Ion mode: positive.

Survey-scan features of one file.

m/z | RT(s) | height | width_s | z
702.403 | 1040 | 5.0e1 | 8 | -
357.259 | 1040 | 4.9e1 | 4 | -
526.525 | 1040 | 4.6e1 | 4 | -
493.429 | 1040 | 2.0e1 | 4 | -
675.512 | 1040 | 1.9e1 | 5 | -
112.087 | 1040 | 1.9e1 | 6 | -
507.464 | 1040 | 1.9e1 | 8 | -
149.932 | 1040 | 1.1e1 | 5 | -
665.452 | 1041 | 5.9e1 | 3 | -
664.674 | 1041 | 4.2e1 | 8 | -
371.279 | 1041 | 2.9e1 | 6 | -
774.546 | 1041 | 2.4e1 | 7 | -
705.708 | 1041 | 2.1e1 | 6 | -
536.506 | 1041 | 4.4e1 | 4 | -
579.556 | 1041 | 4.3e1 | 7 | -
524.510 | 1041 | 4.2e1 | 4 | -
642.569 | 1041 | 3.3e1 | 3 | -
703.417 | 1041 | 3.1e1 | 4 | -
573.499 | 1041 | 3.0e1 | 7 | -
339.340 | 1041 | 3.0e1 | 5 | -
559.488 | 1041 | 2.5e1 | 4 | -
697.500 | 1041 | 2.3e1 | 5 | -
676.651 | 1042 | 5.7e1 | 4 | -
591.545 | 1042 | 5.2e1 | 5 | -
445.316 | 1042 | 3.4e1 | 3 | -
546.483 | 1042 | 2.8e1 | 3 | -
635.635 | 1042 | 2.8e1 | 3 | -
776.591 | 1042 | 1.8e1 | 6 | -
136.018 | 1042 | 1.4e1 | 5 | -
522.492 | 1042 | 4.1e1 | 5 | -
406.327 | 1042 | 2.8e1 | 4 | -
521.479 | 1042 | 2.4e1 | 3 | -
701.668 | 1042 | 2.4e1 | 8 | -
575.524 | 1043 | 3.7e1 | 15 | -
547.492 | 1043 | 3.5e1 | 15 | -
510.488 | 1043 | 3.1e1 | 8 | -
532.465 | 1043 | 2.2e1 | 3 | -
536.518 | 1043 | 5.2e1 | 3 | -
553.548 | 1043 | 3.6e1 | 3 | -
637.648 | 1043 | 3.2e1 | 3 | -
704.693 | 1043 | 2.7e1 | 4 | -
728.686 | 1043 | 2.6e1 | 5 | -
421.332 | 1043 | 2.6e1 | 4 | -
627.554 | 1043 | 2.4e1 | 6 | -
690.695 | 1044 | 4.2e1 | 3 | -
658.606 | 1044 | 4.0e1 | 7 | -
535.489 | 1044 | 3.8e1 | 9 | -
720.722 | 1044 | 2.2e1 | 4 | -
753.490 | 1044 | 1.7e1 | 3 | -
644.598 | 1044 | 4.8e1 | 6 | -
598.517 | 1044 | 2.5e1 | 6 | -
909.639 | 1044 | 1.7e1 | 4 | -
574.519 | 1045 | 5.3e1 | 11 | -
601.527 | 1045 | 4.4e1 | 6 | -
217.107 | 1045 | 3.4e1 | 4 | -
629.566 | 1045 | 2.6e1 | 4 | -
550.532 | 1045 | 5.8e1 | 8 | -
607.595 | 1045 | 4.1e1 | 5 | -
532.481 | 1045 | 3.5e1 | 5 | -
542.554 | 1045 | 2.4e1 | 5 | -
702.555 | 1045 | 2.2e1 | 6 | -
712.674 | 1045 | 1.6e1 | 3 | -
650.645 | 1046 | 5.9e1 | 3 | -
548.503 | 1046 | 4.3e1 | 8 | -
628.561 | 1046 | 3.9e1 | 10 | -
445.309 | 1046 | 3.6e1 | 4 | -
496.481 | 1046 | 3.3e1 | 7 | -
615.548 | 1046 | 3.3e1 | 5 | -
541.540 | 1046 | 3.3e1 | 4 | -
556.569 | 1046 | 3.1e1 | 4 | -
103.957 | 1046 | 2.7e1 | 20 | -
129.989 | 1046 | 2.7e1 | 24 | -
102.090 | 1046 | 2.1e1 | 16 | -
662.634 | 1046 | 5.7e1 | 4 | -
628.574 | 1046 | 5.2e1 | 5 | -
602.562 | 1046 | 4.8e1 | 3 | -
577.538 | 1046 | 4.4e1 | 6 | -
407.335 | 1046 | 1.8e1 | 3 | -
576.537 | 1047 | 6.1e1 | 3 | -
357.258 | 1047 | 4.6e1 | 15 | -
313.238 | 1047 | 4.2e1 | 9 | -
537.503 | 1047 | 3.9e1 | 9 | -
526.526 | 1047 | 3.5e1 | 6 | -
571.481 | 1047 | 3.5e1 | 6 | -
273.167 | 1047 | 3.2e1 | 5 | -
702.682 | 1047 | 2.9e1 | 3 | -
519.457 | 1047 | 2.4e1 | 7 | -
707.493 | 1047 | 2.3e1 | 3 | -
565.541 | 1047 | 4.9e1 | 7 | -
560.506 | 1047 | 4.3e1 | 20 | -
555.562 | 1047 | 3.1e1 | 5 | -
533.487 | 1047 | 2.4e1 | 4 | -
521.481 | 1047 | 2.3e1 | 4 | -
679.681 | 1047 | 2.1e1 | 3 | -
528.409 | 1047 | 1.8e1 | 7 | -
385.295 | 1048 | 3.8e1 | 7 | -
677.668 | 1048 | 2.9e1 | 6 | -
512.511 | 1048 | 2.8e1 | 6 | -
391.290 | 1048 | 2.5e1 | 9 | -
625.530 | 1048 | 1.6e1 | 3 | -
